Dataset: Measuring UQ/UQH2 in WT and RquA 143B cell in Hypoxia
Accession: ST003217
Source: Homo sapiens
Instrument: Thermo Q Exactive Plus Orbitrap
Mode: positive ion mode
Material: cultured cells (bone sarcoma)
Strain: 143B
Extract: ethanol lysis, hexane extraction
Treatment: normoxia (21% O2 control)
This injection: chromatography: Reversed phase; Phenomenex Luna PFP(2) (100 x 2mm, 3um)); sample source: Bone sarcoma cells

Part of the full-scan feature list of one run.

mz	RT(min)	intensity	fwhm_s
725.578	4.59	3.7e4	1
642.515	4.59	3.6e4	2
618.621	4.59	4.1e4	1
687.588	4.59	3.5e4	1
837.682	4.60	1.2e5	2
650.645	4.60	1.7e5	5
634.645	4.60	1.5e5	8
642.658	4.60	8.1e4	5
608.576	4.60	7.0e4	3
624.611	4.60	5.0e4	2
702.526	4.60	3.4e4	3
629.632	4.60	8.9e4	4
602.596	4.60	8.3e4	6
660.671	4.60	5.7e4	2
662.577	4.60	5.1e4	2
750.632	4.60	3.6e4	1
635.657	4.60	3.5e4	2
679.441	4.61	9.4e4	2
652.547	4.61	6.6e4	2
721.603	4.61	1.7e5	2
651.553	4.61	1.5e5	2
790.603	4.61	1.3e5	1
924.271	4.61	8.6e4	2
853.669	4.61	4.0e4	2
925.271	4.61	8.9e4	1
601.562	4.62	7.3e4	1
618.552	4.62	6.1e4	2
696.473	4.62	5.6e4	3
689.503	4.62	5.0e4	2
625.477	4.62	8.2e4	2
644.578	4.62	5.7e4	1
626.625	4.62	6.9e4	1
724.508	4.63	1.3e5	4
676.609	4.63	4.5e4	2
753.543	4.63	5.9e4	4
796.708	4.63	1.1e5	2
611.605	4.63	9.4e4	1
629.646	4.63	8.8e4	1
644.592	4.63	4.5e4	1
606.561	4.63	3.7e4	1
863.657	4.64	3.5e4	1
790.608	4.64	1.7e5	1
801.646	4.64	5.5e4	2
664.089	4.64	5.4e4	2
753.549	4.64	5.0e4	2
868.682	4.64	3.3e4	2
721.588	4.64	1.6e5	1
688.440	4.64	1.0e5	3
723.518	4.65	1.1e5	4
629.628	4.65	9.0e4	1
721.499	4.65	8.9e4	3
694.565	4.65	6.4e4	2
804.587	4.65	5.8e4	3
648.436	4.65	5.6e4	2
704.412	4.65	4.7e4	3
840.732	4.65	4.0e4	3
752.537	4.65	1.7e5	8
691.919	4.65	6.0e4	2
647.430	4.65	5.0e4	2
836.580	4.65	2.0e5	3
732.935	4.65	1.6e5	2
733.445	4.65	1.2e5	1
663.089	4.65	1.2e5	1
680.240	4.65	1.0e5	3
663.024	4.65	7.2e4	2
664.022	4.65	7.0e4	1
686.338	4.65	3.7e4	1
765.545	4.65	1.4e5	3
816.648	4.65	1.2e5	5
626.625	4.65	1.1e5	6
788.897	4.65	1.0e5	2
617.640	4.65	8.3e4	1
861.638	4.65	8.3e4	1
606.621	4.65	7.9e4	4
601.612	4.65	6.1e4	2
663.957	4.65	5.4e4	2
826.667	4.65	5.2e4	2
635.647	4.65	5.0e4	3
629.638	4.66	1.1e5	1
694.574	4.66	8.0e4	2
802.658	4.66	7.4e4	2
638.623	4.66	5.1e4	3
633.415	4.66	4.4e4	2
692.427	4.66	3.6e4	1
733.943	4.66	8.9e4	2
646.630	4.66	6.6e4	1
603.537	4.66	5.8e4	1
684.494	4.66	4.2e4	3
734.447	4.66	3.7e4	1
643.662	4.66	3.5e4	2
806.407	4.66	1.1e5	3
892.693	4.66	7.6e4	7
665.230	4.66	6.9e4	2
790.604	4.66	1.8e5	1
820.597	4.66	1.6e5	4
839.717	4.66	6.8e4	2
659.661	4.66	4.4e4	1
758.423	4.66	3.8e4	1
680.173	4.66	3.8e4	2
920.732	4.67	3.4e4	2
629.620	4.67	1.3e5	0
627.622	4.67	5.7e4	4
645.547	4.67	4.3e4	2
791.574	4.67	8.8e4	2
658.662	4.68	6.0e4	1
627.630	4.68	5.1e4	2
760.209	4.68	3.8e4	1
679.457	4.68	3.7e4	2
817.689	4.68	6.5e4	1
635.652	4.68	4.4e4	1
729.535	4.68	3.3e4	1
608.579	4.69	7.3e4	1
660.667	4.69	4.0e4	3
805.592	4.69	3.8e4	2
678.500	4.69	3.7e4	4
619.615	4.69	3.7e4	4
659.500	4.69	6.2e4	2
725.551	4.69	4.6e4	1
677.574	4.70	6.7e4	1
817.672	4.70	6.4e4	1
815.578	4.70	5.7e4	1
658.648	4.70	4.9e4	1
643.525	4.70	1.3e5	1
660.661	4.70	4.2e4	1
826.715	4.71	1.8e5	3
635.627	4.71	7.3e4	1
860.624	4.71	2.0e5	2
816.669	4.71	1.8e5	1
638.566	4.71	1.6e5	3
728.526	4.71	1.4e5	5
605.549	4.71	1.2e5	2
652.658	4.71	9.9e4	4
678.498	4.71	7.5e4	4
805.587	4.71	6.6e4	4
604.526	4.71	5.8e4	2
831.555	4.71	5.7e4	5
844.617	4.71	5.7e4	4
788.900	4.71	5.6e4	4
868.690	4.71	5.5e4	3
618.622	4.71	5.4e4	6
891.689	4.71	4.9e4	3
869.681	4.71	4.8e4	2
876.671	4.71	3.5e4	4
838.635	4.71	1.9e5	2
802.667	4.71	1.6e5	3
842.670	4.71	1.4e5	3
730.546	4.71	1.4e5	2
666.640	4.71	1.3e5	2
691.541	4.71	1.3e5	3
778.569	4.71	1.2e5	4
804.573	4.71	1.1e5	3
839.616	4.71	1.0e5	3
672.626	4.71	9.3e4	3
608.583	4.71	9.2e4	7
853.673	4.71	5.9e4	5
627.621	4.71	4.3e4	2
760.870	4.71	4.0e4	10
864.651	4.71	1.6e5	4
862.621	4.71	1.1e5	4
846.633	4.71	6.0e4	4
858.586	4.71	5.7e4	4
656.593	4.71	5.5e4	2
653.652	4.71	4.8e4	3
996.735	4.71	4.0e4	5
731.576	4.71	3.8e4	1
860.597	4.71	1.9e5	2
623.990	4.71	3.9e4	2
694.564	4.72	1.8e5	3
635.611	4.72	7.9e4	1
725.555	4.72	7.6e4	3
702.527	4.72	7.1e4	3
644.607	4.72	5.9e4	1
606.550	4.72	5.0e4	2
609.589	4.72	4.8e4	4
828.692	4.72	4.5e4	3
619.521	4.72	4.3e4	2
628.386	4.72	3.7e4	2
817.639	4.72	8.7e4	2
618.506	4.72	1.1e5	1
656.586	4.72	6.3e4	1
633.484	4.72	5.6e4	2
654.622	4.72	7.7e4	2
729.525	4.72	7.4e4	5
890.671	4.72	6.4e4	4
685.561	4.72	6.2e4	3
671.607	4.72	5.7e4	2
686.559	4.72	4.9e4	2
673.629	4.72	4.3e4	2
660.656	4.72	3.4e4	1
882.594	4.72	3.3e4	2
814.579	4.73	1.3e5	5
684.568	4.73	1.1e5	3
863.666	4.73	1.0e5	3
635.443	4.73	4.9e4	1
894.706	4.73	3.8e4	4
857.576	4.73	8.6e4	4
712.526	4.73	6.1e4	5
659.517	4.73	4.7e4	1
724.516	4.73	3.4e4	6
658.522	4.73	7.1e4	1
